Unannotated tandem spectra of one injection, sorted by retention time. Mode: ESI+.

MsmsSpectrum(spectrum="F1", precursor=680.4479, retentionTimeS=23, m_z=[62.929,64.926,67.054,73.029,77.038,87.044,89.059,90.976,158.963,226.950], height=[0.43,0.24,0.16,0.21,0.21,0.17,0.31,0.69,0.38,1.00])

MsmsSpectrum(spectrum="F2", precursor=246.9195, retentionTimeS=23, m_z=[62.928,67.054,73.027,77.038,87.044,89.059,90.976,91.053,158.963,226.950], height=[0.39,0.18,0.18,0.19,0.17,0.35,0.67,0.16,0.37,1.00])

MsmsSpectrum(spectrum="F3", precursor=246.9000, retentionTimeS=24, m_z=[62.923,67.048,73.022,77.032,87.036,89.052,90.968,133.075,158.950,226.932], height=[0.29,0.22,0.18,0.34,0.21,0.41,0.69,0.17,0.42,1.00])

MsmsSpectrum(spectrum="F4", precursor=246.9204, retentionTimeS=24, m_z=[62.929,67.054,73.028,77.038,87.043,89.059,90.976,91.053,158.963,226.951], height=[0.23,0.17,0.24,0.27,0.18,0.41,0.59,0.19,0.37,1.00])

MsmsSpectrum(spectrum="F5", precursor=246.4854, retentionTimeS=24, m_z=[62.928,73.028,77.038,79.053,87.044,89.059,90.976,91.053,158.963,226.950], height=[0.19,0.30,0.31,0.21,0.17,0.46,0.57,0.22,0.40,1.00])

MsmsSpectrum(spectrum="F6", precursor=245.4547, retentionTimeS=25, m_z=[67.047,73.021,77.031,79.046,87.034,89.050,90.967,91.044,158.947,226.929], height=[0.24,0.26,0.25,0.28,0.17,0.53,0.64,0.26,0.36,1.00])

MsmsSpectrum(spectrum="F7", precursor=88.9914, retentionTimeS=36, m_z=[62.928,64.927,65.038,67.053,69.033,69.068,71.050,77.038,79.053,81.071], height=[1.00,0.38,0.12,0.16,0.09,0.06,0.07,0.34,0.19,0.08])

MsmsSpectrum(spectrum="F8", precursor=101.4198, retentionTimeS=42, m_z=[62.928,64.926,65.038,67.054,72.080,77.038,79.054,81.068,90.975,91.053], height=[1.00,0.39,0.09,0.11,0.06,0.22,0.12,0.07,0.14,0.08])

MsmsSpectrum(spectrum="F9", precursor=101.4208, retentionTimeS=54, m_z=[62.928,64.926,65.038,67.053,69.069,70.064,77.038,79.053,90.976,91.053], height=[1.00,0.35,0.11,0.14,0.06,0.07,0.24,0.16,0.06,0.11])

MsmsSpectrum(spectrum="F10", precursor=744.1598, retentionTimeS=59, m_z=[62.929,64.927,65.038,67.053,72.937,77.039,79.053,84.958,90.976,91.053], height=[1.00,0.36,0.11,0.09,0.07,0.38,0.13,0.07,0.09,0.07])

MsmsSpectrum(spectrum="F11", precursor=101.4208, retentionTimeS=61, m_z=[62.928,64.926,65.038,67.053,77.038,79.054,81.069,90.977,91.053,93.067], height=[1.00,0.32,0.07,0.10,0.18,0.14,0.07,0.11,0.11,0.06])

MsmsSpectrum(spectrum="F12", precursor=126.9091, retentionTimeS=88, m_z=[62.923,64.921,67.047,77.031,79.047,89.051,90.968,91.045,122.912,123.068], height=[1.00,0.33,0.07,0.28,0.11,0.06,0.11,0.14,0.06,0.07])

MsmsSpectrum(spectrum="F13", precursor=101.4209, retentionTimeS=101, m_z=[62.928,64.926,65.037,67.054,77.038,79.054,81.069,90.976,91.054,95.083], height=[1.00,0.42,0.08,0.10,0.20,0.13,0.06,0.13,0.13,0.07])

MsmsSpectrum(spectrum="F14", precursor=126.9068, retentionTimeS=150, m_z=[62.922,64.920,65.031,67.047,73.021,77.030,79.046,81.061,89.050,91.045], height=[1.00,0.38,0.20,0.16,0.13,0.24,0.19,0.16,0.16,0.23])

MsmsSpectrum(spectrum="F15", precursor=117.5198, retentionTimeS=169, m_z=[62.928,64.926,65.037,67.054,71.049,77.038,79.054,81.069,89.059,91.053], height=[1.00,0.45,0.12,0.28,0.11,0.43,0.30,0.20,0.12,0.28])

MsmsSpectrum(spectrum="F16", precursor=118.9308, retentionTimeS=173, m_z=[62.928,64.927,67.054,73.028,77.037,79.053,81.069,89.058,91.053,105.070], height=[1.00,0.41,0.17,0.13,0.33,0.27,0.12,0.19,0.17,0.13])

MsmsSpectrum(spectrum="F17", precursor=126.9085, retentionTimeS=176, m_z=[62.923,64.921,67.047,70.058,71.042,77.030,79.045,81.061,89.051,91.045], height=[1.00,0.39,0.30,0.14,0.13,0.39,0.18,0.14,0.17,0.22])

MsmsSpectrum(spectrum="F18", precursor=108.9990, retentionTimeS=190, m_z=[62.928,64.927,67.053,69.070,77.038,79.053,81.069,87.043,89.058,91.054], height=[1.00,0.39,0.24,0.15,0.45,0.28,0.17,0.14,0.19,0.17])

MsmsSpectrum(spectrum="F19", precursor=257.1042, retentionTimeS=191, m_z=[62.922,64.921,67.047,70.058,71.041,77.031,79.046,89.050,91.044,123.067], height=[1.00,0.37,0.32,0.16,0.21,0.52,0.16,0.21,0.20,0.19])

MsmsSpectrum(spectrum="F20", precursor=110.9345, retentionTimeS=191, m_z=[62.922,64.920,67.047,71.042,77.030,79.046,87.035,89.050,90.966,91.045], height=[1.00,0.31,0.21,0.16,0.44,0.26,0.14,0.18,0.16,0.30])

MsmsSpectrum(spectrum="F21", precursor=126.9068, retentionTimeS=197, m_z=[62.922,64.920,67.047,77.030,79.046,81.061,89.049,90.967,91.044,105.059], height=[1.00,0.33,0.21,0.39,0.24,0.19,0.19,0.17,0.25,0.17])

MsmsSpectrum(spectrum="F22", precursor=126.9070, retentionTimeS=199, m_z=[62.922,64.920,67.047,71.041,77.031,79.046,87.035,89.050,90.967,91.044], height=[1.00,0.44,0.23,0.15,0.27,0.22,0.22,0.24,0.16,0.20])

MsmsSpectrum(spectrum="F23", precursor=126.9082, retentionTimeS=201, m_z=[62.922,64.920,67.048,71.042,73.021,77.031,79.046,89.051,91.045,93.060], height=[1.00,0.37,0.23,0.16,0.15,0.30,0.24,0.26,0.22,0.15])

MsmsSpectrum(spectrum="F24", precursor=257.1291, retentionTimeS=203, m_z=[62.928,64.926,65.038,67.053,71.049,73.027,77.038,81.070,89.059,91.053], height=[1.00,0.47,0.17,0.19,0.17,0.19,0.43,0.19,0.35,0.22])

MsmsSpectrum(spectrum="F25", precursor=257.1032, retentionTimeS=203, m_z=[62.922,64.920,65.032,67.047,71.042,77.030,79.045,81.062,89.050,91.045], height=[1.00,0.34,0.16,0.21,0.22,0.37,0.24,0.14,0.23,0.21])

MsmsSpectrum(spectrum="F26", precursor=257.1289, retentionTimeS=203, m_z=[62.928,64.927,67.054,71.048,73.027,77.038,79.054,89.059,91.054,95.084], height=[1.00,0.34,0.20,0.15,0.14,0.32,0.27,0.27,0.24,0.15])

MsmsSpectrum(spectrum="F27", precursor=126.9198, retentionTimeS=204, m_z=[62.928,64.926,65.038,67.054,71.049,77.037,79.053,81.069,89.060,91.054], height=[1.00,0.47,0.17,0.26,0.21,0.40,0.25,0.21,0.24,0.21])

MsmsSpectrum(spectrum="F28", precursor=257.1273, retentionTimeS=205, m_z=[62.928,64.927,65.038,67.054,73.028,77.037,79.053,81.069,89.059,91.053], height=[1.00,0.33,0.20,0.30,0.18,0.46,0.24,0.28,0.19,0.29])

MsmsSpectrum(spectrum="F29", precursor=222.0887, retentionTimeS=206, m_z=[62.928,64.926,65.037,67.054,77.038,79.054,87.043,89.059,91.054,95.084], height=[1.00,0.26,0.17,0.24,0.37,0.22,0.21,0.23,0.24,0.16])

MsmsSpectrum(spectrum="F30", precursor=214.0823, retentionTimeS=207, m_z=[62.923,64.921,67.048,69.063,71.042,77.031,79.046,81.062,89.051,91.045], height=[1.00,0.39,0.25,0.16,0.24,0.35,0.20,0.22,0.22,0.17])

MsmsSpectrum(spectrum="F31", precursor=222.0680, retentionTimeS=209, m_z=[62.923,64.920,67.047,71.042,77.031,79.046,81.062,87.035,89.050,91.044], height=[1.00,0.31,0.25,0.16,0.42,0.33,0.18,0.20,0.27,0.19])

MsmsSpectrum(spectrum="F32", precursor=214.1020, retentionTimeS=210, m_z=[62.928,64.927,67.054,71.049,77.038,79.054,81.069,87.043,89.059,91.053], height=[1.00,0.37,0.25,0.15,0.30,0.17,0.15,0.16,0.20,0.22])

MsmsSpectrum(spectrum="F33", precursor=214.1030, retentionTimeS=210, m_z=[62.928,64.926,67.053,71.048,77.038,79.054,81.069,87.042,89.059,91.053], height=[1.00,0.32,0.30,0.20,0.38,0.29,0.18,0.20,0.22,0.31])

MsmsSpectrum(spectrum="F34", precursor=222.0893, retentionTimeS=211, m_z=[62.929,64.927,65.038,67.054,71.048,77.038,79.053,81.069,89.059,91.053], height=[1.00,0.45,0.17,0.23,0.21,0.35,0.21,0.19,0.24,0.25])

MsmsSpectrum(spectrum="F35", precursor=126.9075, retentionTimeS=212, m_z=[62.922,64.920,67.047,71.042,77.031,79.046,87.035,89.051,91.044,93.061], height=[1.00,0.40,0.27,0.21,0.39,0.23,0.19,0.30,0.24,0.19])

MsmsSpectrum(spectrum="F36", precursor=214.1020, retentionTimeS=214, m_z=[62.928,64.926,65.038,71.049,73.028,77.038,79.054,81.070,89.058,91.053], height=[1.00,0.36,0.19,0.21,0.21,0.44,0.24,0.18,0.33,0.27])

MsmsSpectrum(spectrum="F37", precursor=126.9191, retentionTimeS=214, m_z=[62.928,64.927,65.037,67.053,71.048,77.038,79.054,81.069,89.059,91.053], height=[1.00,0.41,0.20,0.24,0.21,0.33,0.27,0.18,0.23,0.23])

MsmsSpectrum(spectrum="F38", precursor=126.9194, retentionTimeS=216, m_z=[62.928,64.926,67.053,71.048,77.038,79.054,81.069,87.043,89.060,91.053], height=[1.00,0.46,0.31,0.30,0.51,0.26,0.21,0.25,0.24,0.33])

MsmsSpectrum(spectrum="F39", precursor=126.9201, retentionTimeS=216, m_z=[62.928,64.926,67.053,69.069,71.049,77.038,79.053,81.069,89.059,91.053], height=[1.00,0.33,0.24,0.14,0.15,0.40,0.19,0.17,0.30,0.25])

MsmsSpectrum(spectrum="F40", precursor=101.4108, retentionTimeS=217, m_z=[62.922,64.921,67.047,71.042,77.031,79.046,81.061,87.035,89.051,91.045], height=[1.00,0.38,0.27,0.19,0.45,0.22,0.20,0.21,0.31,0.32])

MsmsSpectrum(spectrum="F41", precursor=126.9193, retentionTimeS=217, m_z=[62.928,64.926,67.053,71.049,77.038,79.054,81.069,87.043,89.059,91.053], height=[1.00,0.39,0.27,0.14,0.37,0.20,0.18,0.22,0.27,0.26])

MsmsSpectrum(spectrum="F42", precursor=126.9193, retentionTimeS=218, m_z=[62.929,64.926,67.053,71.047,77.038,79.053,81.069,87.043,89.059,91.053], height=[1.00,0.36,0.20,0.20,0.35,0.22,0.20,0.15,0.18,0.21])

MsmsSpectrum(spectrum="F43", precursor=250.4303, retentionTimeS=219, m_z=[62.928,64.926,67.054,70.064,71.048,77.038,79.053,89.058,91.054,93.069], height=[1.00,0.41,0.29,0.19,0.26,0.39,0.25,0.26,0.32,0.17])

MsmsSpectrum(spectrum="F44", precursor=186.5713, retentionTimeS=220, m_z=[62.928,64.926,67.053,70.064,71.049,77.038,79.054,87.044,89.058,91.054], height=[1.00,0.43,0.27,0.17,0.21,0.42,0.24,0.16,0.26,0.27])

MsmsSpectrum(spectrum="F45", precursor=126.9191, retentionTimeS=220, m_z=[62.928,64.926,67.054,71.049,77.038,79.054,89.059,91.054,93.069,95.085], height=[1.00,0.41,0.29,0.32,0.32,0.23,0.35,0.23,0.17,0.17])

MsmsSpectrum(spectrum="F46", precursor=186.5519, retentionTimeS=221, m_z=[62.922,64.920,67.047,71.041,77.030,79.046,89.050,90.966,91.045,93.059], height=[1.00,0.42,0.32,0.25,0.46,0.24,0.34,0.16,0.21,0.17])

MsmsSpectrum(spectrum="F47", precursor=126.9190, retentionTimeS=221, m_z=[62.928,64.927,67.054,69.070,73.028,77.038,79.054,87.043,89.059,91.054], height=[1.00,0.44,0.29,0.18,0.28,0.35,0.28,0.18,0.35,0.34])

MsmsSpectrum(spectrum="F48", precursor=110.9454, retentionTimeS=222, m_z=[62.928,64.927,67.053,71.049,77.038,79.054,89.059,90.976,91.054,93.068], height=[1.00,0.40,0.32,0.19,0.47,0.26,0.34,0.18,0.30,0.19])

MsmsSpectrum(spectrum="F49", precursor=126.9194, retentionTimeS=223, m_z=[62.928,64.926,67.053,71.049,77.038,79.053,81.070,87.043,89.059,91.053], height=[1.00,0.42,0.28,0.21,0.42,0.22,0.24,0.23,0.38,0.31])

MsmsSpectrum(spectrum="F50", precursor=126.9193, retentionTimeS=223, m_z=[62.928,64.927,67.053,69.070,71.048,77.038,79.054,81.069,89.059,91.054], height=[1.00,0.35,0.37,0.23,0.20,0.39,0.31,0.20,0.38,0.29])

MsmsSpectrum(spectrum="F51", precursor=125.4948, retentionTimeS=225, m_z=[62.928,64.927,65.038,67.054,70.065,77.038,79.053,89.059,91.053,93.068], height=[1.00,0.33,0.20,0.29,0.29,0.35,0.32,0.38,0.26,0.19])

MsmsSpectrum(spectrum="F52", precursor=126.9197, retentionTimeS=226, m_z=[62.928,64.926,65.038,67.054,71.049,77.038,79.053,81.070,89.059,91.053], height=[1.00,0.41,0.22,0.24,0.21,0.50,0.33,0.21,0.24,0.21])

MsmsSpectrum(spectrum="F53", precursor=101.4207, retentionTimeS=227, m_z=[62.928,64.926,67.053,70.065,77.038,79.054,81.069,87.043,89.059,91.054], height=[1.00,0.31,0.26,0.20,0.43,0.36,0.23,0.21,0.35,0.27])

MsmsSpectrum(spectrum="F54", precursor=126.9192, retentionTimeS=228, m_z=[62.928,64.926,67.054,73.027,77.038,79.053,87.043,89.058,91.053,95.085], height=[1.00,0.40,0.25,0.20,0.48,0.23,0.22,0.38,0.24,0.17])

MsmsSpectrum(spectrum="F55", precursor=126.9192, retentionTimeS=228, m_z=[62.928,64.926,67.053,71.048,77.038,79.053,81.070,87.043,89.058,91.054], height=[1.00,0.51,0.28,0.31,0.41,0.21,0.20,0.22,0.46,0.29])

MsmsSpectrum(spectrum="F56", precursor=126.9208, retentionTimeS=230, m_z=[62.929,64.927,67.054,70.065,71.048,77.038,79.053,87.044,89.059,91.054], height=[1.00,0.36,0.26,0.23,0.24,0.34,0.36,0.23,0.33,0.29])

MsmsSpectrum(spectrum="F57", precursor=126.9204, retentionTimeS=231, m_z=[62.928,64.927,67.054,70.065,77.038,79.054,81.068,87.044,89.059,91.053], height=[1.00,0.51,0.25,0.39,0.39,0.34,0.21,0.29,0.52,0.27])

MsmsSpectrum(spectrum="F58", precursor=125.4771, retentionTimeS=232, m_z=[62.928,64.926,67.054,70.064,71.048,77.038,79.054,81.068,89.059,91.054], height=[1.00,0.34,0.22,0.43,0.18,0.35,0.29,0.26,0.33,0.29])

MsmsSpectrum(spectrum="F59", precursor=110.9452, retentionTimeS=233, m_z=[62.928,64.926,67.053,70.065,77.038,79.054,81.069,87.044,89.059,91.053], height=[1.00,0.40,0.26,0.78,0.47,0.24,0.22,0.23,0.41,0.23])

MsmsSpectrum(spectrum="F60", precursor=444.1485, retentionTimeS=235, m_z=[62.922,64.920,67.047,70.058,77.030,79.046,81.061,88.067,89.050,91.045], height=[0.88,0.42,0.30,1.00,0.40,0.23,0.30,0.35,0.42,0.29])

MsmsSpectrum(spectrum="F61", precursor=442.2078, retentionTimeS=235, m_z=[62.923,64.920,67.047,70.058,77.031,79.046,81.062,88.067,89.051,91.045], height=[1.00,0.48,0.25,0.80,0.36,0.23,0.25,0.36,0.37,0.24])

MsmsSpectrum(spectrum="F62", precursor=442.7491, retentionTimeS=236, m_z=[62.928,64.927,67.054,70.065,77.038,79.053,87.043,88.075,89.059,91.054], height=[1.00,0.44,0.32,0.48,0.42,0.28,0.25,0.26,0.43,0.29])

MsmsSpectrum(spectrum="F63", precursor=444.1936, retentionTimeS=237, m_z=[62.928,64.926,67.054,69.069,70.064,71.049,77.038,79.054,88.075,89.059], height=[1.00,0.47,0.38,0.24,0.54,0.24,0.55,0.25,0.26,0.43])

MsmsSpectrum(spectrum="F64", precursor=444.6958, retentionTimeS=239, m_z=[62.928,64.926,67.053,70.065,71.049,77.038,81.070,88.075,89.059,91.053], height=[0.83,0.50,0.34,1.00,0.28,0.36,0.29,0.35,0.45,0.38])

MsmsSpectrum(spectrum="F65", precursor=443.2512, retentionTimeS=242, m_z=[62.929,64.927,67.053,70.065,71.048,77.038,79.053,88.075,89.059,91.053], height=[1.00,0.43,0.37,0.66,0.26,0.35,0.35,0.30,0.55,0.30])

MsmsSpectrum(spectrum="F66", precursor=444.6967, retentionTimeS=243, m_z=[62.929,64.926,67.054,70.064,77.038,79.053,81.069,89.059,91.053,95.085], height=[1.00,0.45,0.27,0.87,0.43,0.25,0.24,0.58,0.27,0.25])

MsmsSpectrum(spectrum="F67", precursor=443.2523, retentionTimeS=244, m_z=[62.929,64.926,67.054,70.065,71.048,77.038,79.053,88.074,89.059,91.053], height=[0.66,0.36,0.25,1.00,0.16,0.25,0.25,0.21,0.40,0.18])

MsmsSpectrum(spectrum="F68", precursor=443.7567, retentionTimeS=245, m_z=[62.928,64.927,67.054,69.069,70.065,77.038,79.054,88.075,89.058,91.053], height=[0.49,0.16,0.17,0.13,1.00,0.21,0.13,0.23,0.28,0.18])

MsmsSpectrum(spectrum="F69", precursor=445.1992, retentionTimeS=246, m_z=[62.929,64.927,67.053,70.065,77.038,79.053,87.043,88.075,89.059,91.053], height=[0.59,0.23,0.23,1.00,0.20,0.23,0.18,0.30,0.42,0.17])

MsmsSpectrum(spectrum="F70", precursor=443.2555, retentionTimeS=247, m_z=[62.929,64.926,67.054,70.065,73.028,77.038,87.043,88.075,89.059,91.054], height=[0.85,0.27,0.30,1.00,0.23,0.33,0.23,0.30,0.51,0.24])

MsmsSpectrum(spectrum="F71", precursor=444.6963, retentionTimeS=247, m_z=[62.929,64.926,67.054,70.064,77.038,79.054,87.043,88.075,89.059,91.053], height=[0.76,0.26,0.21,1.00,0.33,0.20,0.25,0.33,0.53,0.31])

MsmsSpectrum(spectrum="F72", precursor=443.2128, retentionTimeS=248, m_z=[62.923,64.921,67.047,70.058,73.021,77.031,87.035,88.066,89.051,91.045], height=[0.84,0.35,0.27,1.00,0.20,0.43,0.30,0.34,0.46,0.27])

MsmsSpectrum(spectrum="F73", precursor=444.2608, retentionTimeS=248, m_z=[62.928,64.926,67.054,70.065,73.028,77.038,79.054,88.075,89.059,91.053], height=[0.55,0.22,0.16,1.00,0.14,0.22,0.18,0.24,0.30,0.18])

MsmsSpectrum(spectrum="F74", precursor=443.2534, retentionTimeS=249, m_z=[62.929,64.927,67.054,70.065,77.038,79.053,87.043,88.075,89.059,133.086], height=[0.43,0.17,0.15,1.00,0.20,0.14,0.16,0.29,0.35,0.14])

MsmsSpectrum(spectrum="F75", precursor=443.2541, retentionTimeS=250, m_z=[62.928,64.927,67.054,70.064,71.048,77.038,87.044,88.075,89.059,91.053], height=[0.60,0.25,0.26,1.00,0.23,0.29,0.22,0.34,0.53,0.22])

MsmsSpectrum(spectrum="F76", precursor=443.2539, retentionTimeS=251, m_z=[62.928,64.926,67.053,70.065,73.028,77.038,79.053,88.075,89.059,91.054], height=[0.85,0.43,0.41,1.00,0.40,0.39,0.26,0.38,0.68,0.38])

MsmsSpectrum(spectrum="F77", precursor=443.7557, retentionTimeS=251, m_z=[62.929,64.927,67.054,69.070,70.065,77.038,79.054,87.043,88.075,89.059], height=[0.88,0.39,0.35,0.25,1.00,0.52,0.27,0.24,0.43,0.61])

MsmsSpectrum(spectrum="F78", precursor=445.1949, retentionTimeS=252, m_z=[62.929,64.926,67.053,70.065,73.028,77.037,79.054,88.075,89.059,91.053], height=[0.83,0.38,0.42,1.00,0.33,0.47,0.28,0.34,0.62,0.28])

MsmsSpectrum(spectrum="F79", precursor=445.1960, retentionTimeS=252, m_z=[62.929,64.927,70.064,73.028,77.038,79.054,81.068,88.075,89.059,91.053], height=[1.00,0.45,0.86,0.36,0.33,0.40,0.33,0.37,0.70,0.34])

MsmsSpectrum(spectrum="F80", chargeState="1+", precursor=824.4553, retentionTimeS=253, m_z=[81.032,125.058,154.121,326.247,344.257,362.268,654.360,788.433,806.443,824.454], height=[0.30,0.29,0.29,0.30,0.59,0.76,0.33,0.24,0.83,1.00])

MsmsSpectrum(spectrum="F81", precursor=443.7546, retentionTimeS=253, m_z=[62.928,64.927,67.053,70.064,77.038,88.075,89.059,91.053,344.256,362.267], height=[1.00,0.54,0.42,0.74,0.59,0.43,0.86,0.41,0.50,0.99])

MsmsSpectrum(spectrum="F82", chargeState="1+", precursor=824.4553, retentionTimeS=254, m_z=[81.032,125.060,154.121,326.246,344.256,362.267,654.358,788.435,806.444,824.451], height=[0.29,0.39,0.42,0.34,0.64,1.00,0.37,0.28,0.75,0.99])

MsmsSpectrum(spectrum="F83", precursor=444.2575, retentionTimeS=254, m_z=[62.928,64.926,67.053,70.064,73.028,77.038,89.058,154.121,344.257,362.267], height=[1.00,0.38,0.39,0.76,0.38,0.43,0.81,0.42,0.55,0.92])

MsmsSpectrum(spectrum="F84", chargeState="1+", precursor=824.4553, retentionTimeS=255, m_z=[81.033,126.128,194.153,344.256,362.266,654.358,672.370,788.433,806.443,824.456], height=[0.20,0.29,0.35,0.64,0.77,0.34,0.28,0.29,0.65,1.00])

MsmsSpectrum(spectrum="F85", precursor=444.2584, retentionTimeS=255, m_z=[62.928,70.065,81.033,89.059,126.126,154.121,194.154,344.257,362.267,363.272], height=[0.56,0.33,0.24,0.41,0.23,0.39,0.35,0.50,1.00,0.40])

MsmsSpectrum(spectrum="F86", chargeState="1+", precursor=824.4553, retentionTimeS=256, m_z=[81.033,126.127,154.123,194.152,344.255,362.266,654.360,788.429,806.443,824.455], height=[0.27,0.28,0.23,0.33,0.58,0.70,0.28,0.37,0.95,1.00])

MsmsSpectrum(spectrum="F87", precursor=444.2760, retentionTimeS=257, m_z=[62.929,67.054,70.064,77.038,81.033,89.059,154.122,344.255,362.267,363.272], height=[0.97,0.43,0.40,0.39,0.42,0.70,0.54,0.73,1.00,0.53])

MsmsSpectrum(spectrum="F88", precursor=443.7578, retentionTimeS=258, m_z=[62.928,64.926,67.054,70.064,77.038,81.069,87.043,89.059,91.054,362.267], height=[1.00,0.41,0.39,0.44,0.44,0.33,0.33,0.77,0.36,0.49])

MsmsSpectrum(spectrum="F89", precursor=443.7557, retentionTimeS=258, m_z=[62.928,64.926,67.054,69.070,70.064,77.038,79.054,89.059,91.053,362.268], height=[1.00,0.49,0.54,0.31,0.61,0.47,0.36,0.95,0.43,0.40])

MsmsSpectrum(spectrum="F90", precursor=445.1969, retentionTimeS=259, m_z=[62.928,64.927,67.054,70.064,77.038,79.054,87.043,89.059,91.053,93.068], height=[1.00,0.42,0.41,0.61,0.61,0.40,0.35,0.98,0.38,0.34])

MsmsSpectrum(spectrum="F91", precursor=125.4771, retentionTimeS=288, m_z=[62.928,64.926,67.053,70.065,77.038,79.054,81.069,88.075,89.059,91.054], height=[0.87,0.40,0.42,1.00,0.35,0.29,0.30,0.41,0.76,0.35])

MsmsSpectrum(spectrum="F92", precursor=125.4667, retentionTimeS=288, m_z=[62.923,64.921,67.048,70.059,73.021,77.031,79.046,87.036,88.067,89.051], height=[0.80,0.24,0.47,1.00,0.27,0.42,0.24,0.29,0.56,0.58])

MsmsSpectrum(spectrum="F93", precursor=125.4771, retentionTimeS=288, m_z=[62.928,67.054,70.064,71.085,73.027,77.038,87.043,88.075,89.059,91.053], height=[0.59,0.44,1.00,0.29,0.36,0.31,0.31,0.50,0.56,0.30])

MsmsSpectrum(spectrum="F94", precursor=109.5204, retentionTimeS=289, m_z=[62.929,67.053,69.069,70.064,73.027,77.038,87.043,88.075,89.059,91.054], height=[0.55,0.26,0.25,1.00,0.24,0.31,0.34,0.41,0.67,0.28])

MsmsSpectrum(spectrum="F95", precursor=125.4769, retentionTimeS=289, m_z=[62.929,64.926,67.054,70.065,73.027,77.038,87.043,88.075,89.059,91.053], height=[0.68,0.31,0.39,1.00,0.28,0.36,0.31,0.49,0.68,0.31])

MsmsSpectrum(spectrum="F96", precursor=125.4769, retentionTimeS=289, m_z=[62.928,64.926,67.054,70.065,73.028,77.038,79.054,87.042,88.074,89.059], height=[0.60,0.31,0.29,1.00,0.44,0.39,0.30,0.33,0.46,0.70])

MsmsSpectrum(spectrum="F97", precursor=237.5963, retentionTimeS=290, m_z=[62.929,67.054,69.069,70.064,71.085,73.028,77.037,88.075,89.059,91.053], height=[0.81,0.51,0.34,1.00,0.34,0.46,0.44,0.42,0.78,0.33])

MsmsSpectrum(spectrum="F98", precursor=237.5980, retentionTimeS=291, m_z=[62.928,67.053,70.065,73.028,77.038,81.069,87.043,88.075,89.059,91.054], height=[0.74,0.32,1.00,0.40,0.45,0.31,0.32,0.38,0.78,0.32])

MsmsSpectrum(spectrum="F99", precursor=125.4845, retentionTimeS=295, m_z=[62.923,67.047,69.063,70.059,77.031,79.047,87.036,88.068,89.052,91.045], height=[0.72,0.36,0.27,0.48,0.61,0.32,0.32,0.27,1.00,0.96])

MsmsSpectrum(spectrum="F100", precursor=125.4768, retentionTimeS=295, m_z=[62.928,67.053,69.069,70.065,73.028,77.038,79.054,81.070,89.059,91.054], height=[0.68,0.46,0.25,0.47,0.29,0.57,0.33,0.26,0.84,1.00])

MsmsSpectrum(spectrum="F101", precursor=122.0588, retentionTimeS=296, m_z=[62.928,64.927,67.054,69.069,70.065,77.038,79.053,87.043,89.059,91.053], height=[0.59,0.28,0.37,0.33,0.53,0.81,0.45,0.30,0.66,1.00])

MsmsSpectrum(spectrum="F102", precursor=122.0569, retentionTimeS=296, m_z=[62.928,64.927,67.054,70.065,77.038,81.069,87.043,88.075,89.059,91.053], height=[0.56,0.25,0.26,0.59,0.55,0.28,0.29,0.31,0.54,1.00])

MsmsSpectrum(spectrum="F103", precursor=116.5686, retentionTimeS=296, m_z=[62.928,67.054,70.065,73.028,77.038,87.043,88.075,89.059,91.054,95.084], height=[0.42,0.28,0.61,0.19,0.56,0.20,0.24,0.52,1.00,0.18])

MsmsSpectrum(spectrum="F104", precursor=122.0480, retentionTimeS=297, m_z=[62.923,67.048,69.063,70.058,71.078,77.031,87.035,88.067,89.051,91.046], height=[0.40,0.25,0.17,1.00,0.20,0.38,0.20,0.32,0.49,0.80])

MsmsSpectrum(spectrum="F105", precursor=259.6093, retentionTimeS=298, m_z=[62.928,67.054,70.065,71.085,73.027,77.038,79.054,88.075,89.059,91.054], height=[0.35,0.21,1.00,0.20,0.16,0.29,0.18,0.34,0.36,0.57])

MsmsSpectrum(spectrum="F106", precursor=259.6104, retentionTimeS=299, m_z=[62.928,67.053,69.069,70.065,71.085,77.038,81.069,88.075,89.059,91.054], height=[0.41,0.28,0.19,1.00,0.19,0.52,0.17,0.47,0.44,0.45])

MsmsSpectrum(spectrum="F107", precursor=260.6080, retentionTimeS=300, m_z=[62.928,67.054,70.065,77.038,79.054,81.069,87.044,88.075,89.059,91.054], height=[0.45,0.30,1.00,0.63,0.24,0.23,0.26,0.36,0.53,0.48])

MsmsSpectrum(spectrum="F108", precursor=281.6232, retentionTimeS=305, m_z=[62.928,67.053,69.069,70.065,77.038,81.069,87.043,89.059,91.053,95.085], height=[0.54,0.48,0.34,0.53,0.52,0.30,0.35,1.00,0.43,0.32])

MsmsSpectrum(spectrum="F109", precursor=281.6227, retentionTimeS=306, m_z=[62.928,67.053,69.069,70.064,71.084,77.038,79.054,81.069,89.059,91.053], height=[0.68,0.46,0.41,0.55,0.30,0.51,0.32,0.34,1.00,0.51])

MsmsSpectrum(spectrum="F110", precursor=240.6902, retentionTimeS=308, m_z=[62.929,64.926,67.054,69.070,70.065,71.085,77.038,87.043,89.059,91.054], height=[0.55,0.33,0.48,0.27,0.48,0.36,0.45,0.33,1.00,0.35])

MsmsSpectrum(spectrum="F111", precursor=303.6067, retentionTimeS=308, m_z=[62.922,67.047,69.063,70.058,77.030,79.045,81.061,87.035,89.050,91.044], height=[0.52,0.42,0.42,0.47,0.51,0.40,0.35,0.30,1.00,0.47])

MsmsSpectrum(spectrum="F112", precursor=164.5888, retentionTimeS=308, m_z=[62.929,67.054,69.070,70.065,71.085,77.038,81.069,89.059,91.053,95.085], height=[0.59,0.27,0.32,0.48,0.32,0.47,0.26,1.00,0.32,0.25])

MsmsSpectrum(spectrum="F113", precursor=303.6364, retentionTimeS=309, m_z=[62.928,67.054,69.069,70.064,71.085,73.028,77.038,81.069,89.059,91.054], height=[0.57,0.33,0.32,0.44,0.42,0.40,0.38,0.30,1.00,0.28])

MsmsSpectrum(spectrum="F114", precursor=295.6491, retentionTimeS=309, m_z=[62.928,64.926,67.054,69.069,70.065,71.085,77.038,81.069,89.059,91.053], height=[0.55,0.31,0.31,0.33,0.42,0.31,0.48,0.36,1.00,0.36])

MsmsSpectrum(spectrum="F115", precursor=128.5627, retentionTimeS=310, m_z=[62.928,67.054,70.064,71.085,73.028,77.038,81.069,87.043,89.059,91.054], height=[0.55,0.34,0.46,0.28,0.30,0.49,0.26,0.26,1.00,0.31])

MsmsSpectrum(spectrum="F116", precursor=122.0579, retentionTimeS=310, m_z=[62.928,67.053,70.064,71.049,71.085,77.038,81.069,88.075,89.059,91.053], height=[0.72,0.41,0.42,0.27,0.30,0.57,0.32,0.30,1.00,0.37])

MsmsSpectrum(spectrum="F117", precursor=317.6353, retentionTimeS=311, m_z=[62.923,67.047,69.063,70.058,71.078,73.021,77.031,81.062,89.051,91.045], height=[0.65,0.41,0.28,0.39,0.28,0.29,0.40,0.33,1.00,0.39])

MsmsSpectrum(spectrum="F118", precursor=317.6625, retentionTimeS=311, m_z=[62.928,64.926,67.054,69.069,70.065,71.085,77.038,89.059,91.054,95.084], height=[0.61,0.31,0.46,0.28,0.41,0.46,0.44,1.00,0.33,0.30])

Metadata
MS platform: 6540 Q-TOF LC/MS
Preparation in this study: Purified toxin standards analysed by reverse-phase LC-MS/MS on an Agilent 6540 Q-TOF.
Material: azaspiracid AZA-26
Run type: standard
Title: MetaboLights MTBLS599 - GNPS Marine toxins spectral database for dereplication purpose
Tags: GNPS Metabolomics MetaboLights
